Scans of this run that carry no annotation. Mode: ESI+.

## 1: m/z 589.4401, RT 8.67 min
587.3980;17
587.0590;18
586.0447;38
572.4654;9
558.0173;40
550.4843;11
520.7118;11
475.9977;24
352.9417;8
348.2595;10
334.2444;12
309.3318;12
309.2202;8
286.8640;11
255.1323;10
247.1750;13
233.1719;13
230.8112;15
217.1837;8
215.1724;8
203.1244;10
197.1333;10
194.0556;8
185.1187;13
175.1297;31
174.1436;12
173.1355;11
171.0962;11
144.0976;15
117.0900;100
116.1152;10
115.1124;48
115.0853;9
99.0826;12
88.0405;9
87.0452;10

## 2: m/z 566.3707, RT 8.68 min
566.3724;100
564.4005;6
563.8870;10
563.3566;6
563.3206;7
550.3699;8
493.4897;7
477.3328;6
455.3077;6
385.3484;6
349.2449;9
327.3549;10
311.2899;5
310.3130;11
309.3240;11
299.3153;7
284.2923;6
283.2643;11
282.2787;6
266.1832;9
265.2558;13
247.2506;6
233.1814;8
227.2005;7
227.1758;6
215.1578;7
199.1695;5
184.8892;6
153.1274;6
137.1053;9
135.1074;6
133.0852;8
117.0909;11
109.1019;6
108.0871;7
87.0432;5

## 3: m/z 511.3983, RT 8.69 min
511.4000;100
509.2267;3
495.3812;3
494.5081;6
469.2928;5
452.1144;3
419.2145;3
383.3767;6
363.3198;3
331.3397;9
283.2648;11
283.1812;8
281.2929;6
279.1063;5
257.2431;5
256.2630;4
251.1255;4
227.1994;10
204.1190;5
189.1688;5
179.1416;4
162.9062;5
161.1309;5
158.1208;4
142.0166;4
137.0952;6
117.0972;4
108.0801;4
89.0634;7

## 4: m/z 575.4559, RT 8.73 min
573.4223;10
573.3436;7
572.4047;7
572.0262;12
559.4893;12
559.4278;10
558.4338;7
509.3475;6
405.3770;6
376.2697;7
340.3362;10
311.3017;8
279.2345;8
272.2301;6
259.2004;6
255.2281;30
228.2089;6
227.2000;100
217.1962;7
200.1738;18
199.1683;73
195.2236;8
175.1351;9
172.1463;11
171.1377;29
169.8301;6
160.1229;13
149.0968;6
135.1019;6
120.1058;9
117.0886;16
115.0770;15
108.0874;10
101.0953;15
95.0843;6
87.0788;9

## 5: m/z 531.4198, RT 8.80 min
529.3502;6
493.3980;6
475.2949;14
417.2174;6
398.3612;6
391.2108;6
363.1747;15
323.2231;9
314.2853;11
291.2149;7
290.0804;7
284.2697;5
268.2580;8
255.2315;20
251.1807;7
245.1173;8
233.1695;29
228.1957;10
227.2004;100
204.1572;10
200.1712;8
199.1694;57
199.0262;12
191.1810;7
190.8978;6
175.1266;16
171.1372;32
146.1157;22
133.0970;9
117.0973;9
108.0872;17
87.0428;17
81.0672;7

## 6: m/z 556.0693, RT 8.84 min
554.4093;56
554.3536;3
553.4113;100
553.3260;8
538.9557;3
535.0716;3
384.7466;5
320.2413;3
313.3260;4
265.2458;5
243.2090;4
233.1730;5
194.1409;3
186.1257;6
175.1329;11
133.0781;3
123.1117;4
117.0926;8
95.0869;7
84.0822;5
81.0296;3

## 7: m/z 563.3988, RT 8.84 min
561.4175;19
561.3293;100
560.3716;15
555.8848;12
515.3222;11
458.2675;7
457.2752;9
409.7725;14
408.7780;8
395.7329;8
378.7762;10
376.3124;11
371.1485;7
361.1405;10
327.3359;15
324.7828;12
324.1419;7
316.2188;11
311.3121;12
310.3099;51
301.1543;10
283.2911;13
282.2831;55
263.2796;8
255.1505;12
245.2171;7
205.9268;8
186.1270;12
185.0368;9
171.1019;8
121.1039;7
117.0887;7

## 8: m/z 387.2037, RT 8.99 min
385.2914;89
385.2495;73
341.1899;100
339.3400;75
251.2336;30
224.0699;34
213.2095;44
119.0848;31

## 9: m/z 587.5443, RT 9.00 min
587.5527;100
585.4714;9
584.5117;4
576.4329;6
558.0163;34
557.9485;5
540.0422;4
532.2403;4
528.0876;4
527.4150;5
513.0549;4
485.7093;6
475.2021;4
413.9685;5
351.9663;5
348.2582;8
334.2339;5
329.9660;4
287.9506;9
283.2601;6
276.9384;4
274.1913;5
266.9321;4
265.9467;4
243.9469;4
233.1739;8
191.9580;5
189.1236;4
149.9468;5
144.1007;5
125.1292;6
124.0050;5
118.0911;6
117.0824;6
90.0581;4
87.0439;14

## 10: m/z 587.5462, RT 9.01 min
587.5526;100
586.0432;45
585.4598;3
585.4207;4
584.5281;3
572.4720;4
562.3610;4
559.0122;11
558.0231;20
532.2643;3
476.0005;3
455.9980;3
414.9727;3
413.9735;3
411.9787;5
349.9617;3
348.2623;6
328.0220;3
327.9694;3
286.9409;3
285.9501;5
263.1597;3
255.1712;7
241.9521;5
233.0095;3
227.1970;3
213.1466;3
191.9620;4
191.9152;4
186.1204;4
175.1357;5
161.0625;4
131.0698;3
117.0918;3
111.0801;3
81.0308;3

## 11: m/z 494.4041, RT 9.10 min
491.4425;8
491.3345;8
452.8178;5
439.8391;7
436.3602;10
435.3681;14
435.2464;5
337.2088;11
284.2705;7
268.1834;7
267.1718;12
251.1245;6
224.1145;10
219.0870;8
184.8851;8
183.9929;9
175.1584;9
175.1222;5
174.9752;7
171.0096;8
158.9665;10
157.1235;8
145.1007;11
101.0585;7
98.9849;100
95.0879;5

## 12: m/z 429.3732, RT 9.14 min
429.3764;100
427.3013;78
427.2023;11
414.2981;16
353.8384;6
333.0013;8
300.2617;5
299.1993;7
295.1693;5
235.1665;6
219.1370;10
212.9986;5
205.1272;9
204.1178;12
203.1803;11
203.1431;6
201.1302;10
177.0922;24
167.0745;7
166.0964;13
165.0918;49
165.0582;7
163.1153;8
163.0819;14
163.0592;6
151.1095;10
149.1107;17
145.0626;8
144.0971;8
123.0746;9
113.0589;11
83.0874;10
79.0522;8

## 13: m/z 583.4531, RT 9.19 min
583.4598;53
581.4391;100
581.2632;8
580.2238;11
565.2056;8
559.3583;6
559.0176;8
558.0161;44
545.3696;11
495.7571;12
476.0084;10
475.3572;6
467.3039;6
429.3000;8
421.3635;7
413.9741;6
391.9718;6
372.2348;6
371.2491;7
349.9707;8
338.3152;6
337.1476;8
310.3185;17
283.2618;13
282.2875;14
282.1621;8
245.9413;10
244.1610;14
226.9809;8
203.1336;8
186.1258;16
175.1348;11
138.1346;6
117.0900;11
113.0994;6
81.0291;10

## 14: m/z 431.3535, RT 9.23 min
431.3560;100
429.3871;11
429.2743;23
415.2702;4
361.2794;4
303.2368;4
284.2913;3
268.0929;4
267.1699;4
236.2056;3
235.1275;4
221.1218;12
207.1001;4
204.1197;5
203.1075;4
200.1603;5
195.0956;6
193.0890;4
190.1498;3
190.0932;4
189.0921;5
180.0779;4
175.0829;4
171.0851;5
168.0751;10
167.0715;26
165.0864;3
165.0594;6
162.0604;4
161.0600;5
151.0678;5
149.0583;3
135.0798;5
98.9851;55
95.0856;4
80.9743;3

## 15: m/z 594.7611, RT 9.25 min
592.3797;11
591.3260;9
522.1581;9
447.2964;15
327.3360;14
311.3076;18
311.2107;11
310.3109;100
309.3316;23
300.7211;9
291.2157;18
282.2820;20
273.1815;15
264.2713;9
262.1955;15
259.8400;12
253.2726;8
244.1690;13
240.9884;10
235.1702;11
235.0808;18
234.1809;11
233.1739;42
215.1436;41
186.1228;9
175.1324;54
174.1198;9
166.1301;9
161.0590;8
156.0974;14
146.1132;14
133.0899;9
118.0926;12
117.0906;63
81.0658;8
81.0308;17

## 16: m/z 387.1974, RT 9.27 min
387.1981;100
385.3448;6
385.2889;8
385.2578;33
384.3327;3
371.2381;4
343.0612;4
341.1783;5
340.3493;3
304.3050;4
295.1830;5
279.2348;3
265.1619;3
206.1570;4
190.9021;6

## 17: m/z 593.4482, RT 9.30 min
591.4763;11
591.3594;28
591.0582;12
590.7222;11
590.4501;14
590.0690;14
576.5698;34
572.4672;14
504.3823;11
429.2655;13
352.2674;13
311.3086;20
310.3044;58
309.3276;12
291.7105;11
291.2151;18
290.2980;11
282.2832;11
244.1625;23
236.2381;15
235.1619;10
234.1841;10
233.1719;20
216.1479;12
215.1448;41
195.1555;14
189.1335;10
186.1329;21
185.1191;16
175.1317;18
166.1357;15
146.1153;14
117.0919;100
115.0748;16
108.0856;24
87.0420;34

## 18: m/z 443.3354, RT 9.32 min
443.3361;100
441.3817;8
441.3130;8
441.2881;8
427.3715;6
425.3119;12
415.0972;7
400.2423;13
399.2328;8
341.1880;14
188.1035;7
147.0799;8
123.1197;7
117.0896;8
87.0451;10

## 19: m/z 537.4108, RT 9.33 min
537.4125;100
535.4579;3
534.3133;5
531.3553;4
499.3117;5
493.3572;9
481.4704;3
477.3253;4
476.3019;5
398.2833;4
371.1013;9
363.1704;4
333.0758;4
330.9598;4
324.0821;3
300.3045;7
299.3112;15
285.2933;5
283.2921;7
282.2787;49
282.2496;4
281.2863;4
275.1199;3
272.2444;3
267.0028;5
265.2786;5
265.2479;4
259.1219;4
243.0261;3
187.1297;6
147.0996;4
142.0236;10
98.9850;11
97.0968;7
89.0578;6
87.0442;5

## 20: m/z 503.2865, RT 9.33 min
503.2807;100
501.3494;18
500.4531;5
497.1753;6
484.3969;11
457.2866;7
456.8360;9
455.9878;7
411.2782;6
403.0406;7
400.2373;7
327.2375;5
322.3589;5
283.2769;10
137.1049;11

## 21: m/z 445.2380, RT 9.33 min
445.2404;100
443.3380;34
443.2982;34
443.2420;8
432.0951;7
429.3320;6
400.2344;8
399.2249;14
398.9711;5
398.2878;5
359.0273;8
283.1463;5
248.1501;8
242.2863;9
235.1788;7
231.1291;9
221.1254;13
137.1351;9
121.1009;7

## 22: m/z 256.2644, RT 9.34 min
256.2640;100
167.0892;9
88.0733;14

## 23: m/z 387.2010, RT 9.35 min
387.1984;100
385.3374;16
385.2612;47
385.2256;9
385.1485;3
372.2337;5
371.2338;4
339.3473;8
299.1479;4
295.1670;5
283.1319;6
269.1468;6
237.1470;6
160.0862;3
157.1413;5
139.0710;7
129.0684;5
123.1152;5
97.0663;8
83.0880;8

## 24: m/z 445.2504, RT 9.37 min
443.3351;100
443.2956;95
442.3454;50
438.8163;39
429.2389;40
400.0875;26
399.2415;61
399.2026;29
397.1063;32
366.1250;31
342.2019;39
341.1935;42
328.1927;44
327.3065;37
322.3900;74
322.1427;42
311.1917;31
307.3005;31
262.2654;32
215.1726;50
205.1914;35
165.0875;45
149.0909;39
140.0503;44
139.0725;61
109.0335;29
107.9682;40
88.1126;40
83.0867;56
82.0743;39

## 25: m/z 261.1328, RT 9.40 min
245.0979;58
227.0597;100
180.8745;52
121.0976;90
98.9853;58

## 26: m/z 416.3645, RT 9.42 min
416.3638;100
191.1097;8
177.0882;4
173.0978;3
164.0875;2
152.0784;4
151.0759;65
150.0683;5
139.0687;4
123.0795;4
119.0843;4
80.9474;4

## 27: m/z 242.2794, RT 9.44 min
237.8820;33
127.1456;55
113.1364;96
85.1006;100

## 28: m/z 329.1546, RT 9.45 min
329.1592;100
327.3844;10
327.1940;11
310.3052;6
283.1726;8
283.1508;7
263.8918;8
221.1602;11
202.8719;7
177.1220;5
83.0884;11

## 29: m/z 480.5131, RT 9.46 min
478.2933;61
477.2909;35
476.9059;44
463.4985;44
451.8887;41
436.3688;80
433.2344;100
432.0316;41
421.2229;94
376.2969;39
368.2011;37
361.2466;46
311.1315;59
297.1897;50
258.8952;54
255.2310;48
207.1238;50
151.0727;57
109.0929;63
98.9878;80

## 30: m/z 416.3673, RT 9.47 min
416.3676;100
414.3017;8
413.2831;2
341.2876;2
339.2704;3
299.0203;2
223.1434;2
209.1183;2
205.1182;2
193.0899;3
191.1070;17
178.0951;3
177.1263;4
177.0903;7
164.0821;3
163.1516;2
163.0779;2
158.0832;2
152.0824;12
151.0755;60
150.0696;12
149.1319;3
147.1161;2
138.0730;2
135.1169;4
131.0761;2
125.0632;2
123.0797;8
122.0693;2
121.1013;2
120.0875;3
93.0708;2
81.0706;2
80.9468;2
80.9343;2

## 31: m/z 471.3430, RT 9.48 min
469.4442;93
469.3448;90
469.2378;90
468.3954;100
457.2156;100
453.3162;55
432.9879;66
411.3515;72
399.2901;79
282.1470;83
267.1454;83
255.0024;55
245.2288;97
165.0921;86

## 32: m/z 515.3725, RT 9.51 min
513.5203;69
513.4800;75
513.4099;43
513.3666;78
513.3319;67
512.5099;100
512.4688;41
497.4936;33
494.5146;78
487.9616;47
469.3038;63
459.2331;49
455.1473;31
447.2940;35
387.7477;71
357.2149;35
353.2655;45
352.1106;53
348.0822;49
292.2184;35
291.1529;63
256.2610;49
229.2263;76
209.1556;37
206.9149;49
157.1290;41
133.0839;41
115.0726;41
87.0435;45
85.0989;53

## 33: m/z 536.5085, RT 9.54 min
536.5035;10
534.6476;8
534.3797;16
534.3295;9
533.3629;14
533.3293;6
520.2394;6
518.1605;9
507.4826;9
487.7936;8
475.3073;6
421.8324;9
412.8347;6
385.1666;7
335.9474;6
311.2953;5
307.1007;7
305.2244;6
300.3081;9
299.3058;33
297.2736;7
284.3293;7
283.2991;10
283.2848;7
282.2785;100
264.2685;7
208.2090;7
204.9873;11
189.8781;10
177.1142;7
175.1341;8
157.0964;6
140.9570;13
112.8437;16
102.0737;8
87.0440;14

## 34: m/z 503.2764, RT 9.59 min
501.3676;100
501.2314;14
500.3660;21
458.2828;14
457.2971;29
457.2656;36
454.4032;15
412.2677;33
411.2642;17
399.2380;16
386.0167;28
303.1437;15
264.2684;14
222.2368;16
203.1869;22
194.0719;20
128.0660;17

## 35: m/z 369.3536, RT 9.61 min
369.3567;100
367.2980;6
367.1781;5
367.1405;7
355.0882;11
355.0629;9
353.0989;5
348.8308;12
327.3579;5
299.1968;7
287.2718;6
267.0149;11
256.2159;8
233.2306;8
194.1267;10
189.1677;6
189.1319;5
185.9526;11
178.9650;6
175.1487;8
165.1635;11
162.1359;10
161.1294;16
152.1493;7
151.1503;6
148.1216;5
146.0590;6
145.1075;5
135.1157;5
133.1039;5
121.0978;8
120.0832;5
119.9564;9
109.1037;6
89.0581;6
81.0748;13

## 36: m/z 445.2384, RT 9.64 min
445.2401;100
443.3966;3
443.3327;20
443.2347;4
430.0876;3
411.1947;4
400.2430;6
399.2458;3
367.2933;4
353.2224;3
341.1951;8
275.0803;5
265.1763;4
245.1449;3
237.1310;4
145.1045;4
85.1031;3

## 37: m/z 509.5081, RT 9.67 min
509.5056;33
507.4619;8
507.3268;22
506.4168;7
491.4309;6
412.3680;6
353.2564;10
317.1159;6
316.1902;6
310.2526;10
299.3002;7
283.2706;15
283.1703;5
282.2789;81
281.2982;5
275.2572;7
271.2745;6
255.2406;7
254.2462;100
253.2639;14
244.2504;7
226.2172;10
185.2192;9
171.0634;12
157.1213;5
133.0819;7

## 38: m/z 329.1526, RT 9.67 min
327.3836;57
327.2271;50
310.2905;45
283.1525;100
207.1236;64
191.1014;57
165.1107;57
160.1194;39
90.9650;45
89.0602;73

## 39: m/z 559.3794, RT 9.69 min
559.3854;100
557.2731;7
556.4406;4
539.3541;6
536.3748;6
516.3214;10
515.3279;9
483.2667;6
474.3826;4
463.0061;6
458.2726;7
457.3382;4
457.2711;3
437.4137;5
411.2845;7
395.1962;4
371.1872;4
356.0853;6
321.2591;7
303.2876;5
290.8188;5
256.9988;5
255.2369;4
225.0458;5
204.1536;9
203.1291;8
169.0525;5
125.0920;8
124.0882;5
87.0436;14

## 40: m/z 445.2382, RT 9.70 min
445.2413;100
443.3126;21
443.2591;3
442.4305;4
442.3350;4
402.3726;6
401.0157;4
399.2396;11
398.6935;4
358.9767;7
233.1062;6
127.0773;6

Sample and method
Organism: Homo sapiens
Mass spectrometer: maXis
Study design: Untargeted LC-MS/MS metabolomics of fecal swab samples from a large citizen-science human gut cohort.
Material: feces
Clinical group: unhealthy (not otherwise specified)
Extract: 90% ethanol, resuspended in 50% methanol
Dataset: AmericanGut3K dataset
